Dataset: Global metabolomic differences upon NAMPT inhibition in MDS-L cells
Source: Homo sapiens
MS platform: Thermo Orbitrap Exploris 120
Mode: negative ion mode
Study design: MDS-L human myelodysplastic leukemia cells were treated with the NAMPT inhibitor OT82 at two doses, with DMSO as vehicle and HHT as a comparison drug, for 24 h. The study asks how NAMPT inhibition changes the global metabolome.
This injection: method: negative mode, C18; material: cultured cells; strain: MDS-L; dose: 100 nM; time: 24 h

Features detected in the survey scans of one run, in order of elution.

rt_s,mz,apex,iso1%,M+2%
224,157.886,1.1e5,-,-
224,594.219,4.0e4,-,-
224,201.957,2.3e5,-,-
224,198.932,2.0e5,-,-
224,257.846,1.9e5,-,-
224,467.287,1.6e5,-,-
224,338.761,1.1e5,-,-
224,306.201,9.7e4,-,-
224,272.820,7.7e4,-,-
224,283.119,3.8e4,-,-
224,365.164,1.5e5,-,-
224,366.222,1.2e5,-,-
224,145.087,6.1e4,-,-
224,243.051,5.8e4,-,-
224,101.934,4.5e4,-,-
224,317.088,4.4e4,-,-
225,100.934,3.3e5,-,-
225,184.916,9.6e4,-,-
225,261.134,6.4e4,-,-
225,241.074,6.3e4,-,-
225,171.048,6.1e4,-,-
225,137.024,5.1e4,-,-
225,111.009,4.9e4,-,-
225,134.866,3.7e5,-,-
225,175.061,3.0e5,-,-
225,227.092,2.3e5,-,-
225,72.993,1.8e5,-,-
225,157.051,1.5e5,-,-
225,259.082,1.5e5,-,-
225,127.040,1.2e5,-,-
225,146.046,1.1e5,-,-
225,181.014,1.1e5,-,-
225,169.051,9.2e4,-,-
225,331.013,9.1e4,-,-
225,127.077,8.9e4,-,-
225,132.030,8.1e4,-,-
225,159.030,7.2e4,-,-
225,99.045,7.0e4,-,-
225,453.271,6.6e4,-,-
225,329.124,6.6e4,-,-
225,158.082,6.4e4,-,-
225,331.176,5.4e4,-,-
225,233.067,5.1e4,-,-
225,197.082,4.9e4,-,-
225,211.060,4.8e4,-,-
225,227.055,4.5e4,-,-
225,211.134,4.4e4,-,-
225,202.906,4.4e4,-,-
225,618.484,4.1e4,-,-
225,227.074,4.1e4,-,-
225,196.028,3.9e4,-,-
225,245.103,3.6e5,11,-
225,165.019,3.5e5,-,-
225,273.098,2.8e5,-,-
225,179.035,2.6e5,-,-
225,166.994,2.4e5,-,-
225,121.030,2.2e5,-,-
225,285.083,2.1e5,-,-
225,213.077,2.0e5,-,-
225,203.056,2.0e5,-,-
225,97.066,1.9e5,-,-
225,217.072,1.9e5,-,-
225,152.986,1.7e5,-,-
225,231.124,1.7e5,-,-
225,273.134,1.6e5,-,-
225,189.041,1.6e5,-,-
225,140.986,1.5e5,-,-
225,240.077,1.3e5,-,-
225,261.098,1.3e5,-,-
225,102.020,1.3e5,-,-
225,171.066,1.2e5,-,-
225,245.067,1.2e5,-,-
225,215.056,1.2e5,-,-
225,170.007,1.1e5,-,-
225,185.046,1.1e5,-,-
225,317.124,1.0e5,-,-
225,289.093,1.0e5,-,-
225,315.145,1.0e5,-,-
225,317.161,9.8e4,-,-
225,347.135,9.5e4,-,-
225,163.040,9.3e4,-,-
225,247.119,8.3e4,-,-
225,275.114,8.3e4,-,-
225,257.067,7.9e4,-,-
225,79.030,7.7e4,-,-
225,850.491,7.5e4,-,-
225,169.087,7.4e4,-,-
225,333.156,7.2e4,-,-
225,139.038,7.2e4,-,-
225,191.056,6.8e4,-,-
225,611.383,6.6e4,-,-
225,136.991,6.6e4,-,-
225,306.196,6.3e4,-,-
225,114.020,6.2e4,-,-
225,299.044,6.1e4,-,-
225,303.145,5.9e4,-,-
225,222.121,5.8e4,-,-
225,315.018,4.6e4,-,-
225,144.067,4.5e4,-,-
225,313.129,4.5e4,-,-
225,93.001,4.4e4,-,-
225,373.187,4.3e4,-,-
225,327.145,4.1e4,-,-
225,112.040,3.6e4,-,-
225,161.046,3.5e5,-,-
225,299.099,3.4e5,-,-
225,473.385,3.2e5,26,-
225,248.080,3.0e5,-,-
225,259.119,2.9e5,14,-
225,131.035,2.7e5,-,-
225,788.545,2.7e5,60,26
225,227.961,2.6e5,-,-
225,187.061,2.5e5,-,-
225,887.565,2.5e5,61,19
225,257.103,2.4e5,-,-
225,417.341,2.4e5,26,-
225,210.038,2.2e5,-,-
225,185.082,2.0e5,-,-
225,137.036,2.0e5,-,-
225,185.043,1.8e5,-,-
225,287.114,1.7e5,-,-
225,168.034,1.7e5,-,-
225,229.072,1.7e5,-,-
225,116.035,1.7e5,-,-
225,138.971,1.6e5,-,-
225,229.108,1.6e5,-,-
225,247.082,1.6e5,-,-
225,143.071,1.6e5,-,-
225,863.565,1.6e5,66,-
225,217.108,1.5e5,-,-
225,189.077,1.5e5,-,-
225,255.088,1.5e5,-,-
225,425.185,1.4e5,-,-
225,73.030,1.4e5,-,-
225,760.513,1.4e5,-,-
225,516.391,1.4e5,-,-
225,243.087,1.4e5,-,-
225,372.294,1.4e5,-,-
225,201.040,1.4e5,-,-
225,834.529,1.2e5,-,-
225,243.124,1.2e5,-,-
225,257.139,1.2e5,-,-
225,835.534,1.2e5,68,-
225,367.358,1.1e5,-,-
225,267.953,1.1e5,-,-
225,373.023,1.1e5,-,-
225,133.051,1.1e5,-,-
225,170.046,1.1e5,-,-
225,329.161,1.1e5,-,-
225,403.325,1.1e5,-,-
225,183.066,1.1e5,-,-
225,245.139,1.1e5,-,-
225,199.061,1.1e5,-,-
225,301.129,1.1e5,-,-
225,577.433,1.0e5,-,-
225,883.534,1.0e5,-,-
225,231.051,1.0e5,-,-
225,199.098,1.0e5,-,-
225,885.548,9.8e4,55,-
225,701.594,9.5e4,-,-
225,303.109,9.4e4,-,-
225,331.140,9.0e4,-,-
225,219.087,8.6e4,-,-
225,232.925,8.4e4,-,-
225,287.150,8.4e4,-,-
225,345.028,8.2e4,-,-
225,233.103,8.0e4,-,-
225,343.140,7.9e4,-,-
225,433.335,7.9e4,-,-
225,861.550,7.8e4,-,-
225,810.529,7.7e4,-,-
225,255.124,7.6e4,-,-
225,302.981,7.5e4,-,-
225,241.217,7.4e4,-,-
225,272.971,7.3e4,-,-
225,702.597,7.1e4,-,-
225,367.215,7.0e4,-,-
225,281.249,7.0e4,-,-
225,285.098,7.0e4,-,-
225,156.001,6.9e4,-,-
225,271.082,6.8e4,-,-
225,207.030,6.4e4,-,-
225,393.374,6.4e4,-,-
225,579.358,6.4e4,-,-
225,594.376,6.4e4,-,-
225,721.501,6.2e4,-,-
225,143.035,6.2e4,-,-
225,145.014,6.2e4,-,-
225,131.071,6.1e4,-,-
225,285.126,6.1e4,-,-
225,331.104,5.9e4,-,-
225,301.166,5.8e4,-,-
225,213.113,5.5e4,-,-
225,275.077,5.3e4,-,-
225,315.109,5.3e4,-,-
225,99.009,5.2e4,-,-
225,179.056,5.1e4,-,-
225,259.155,5.0e4,-,-
225,122.024,4.9e4,-,-
225,307.194,4.6e4,-,-
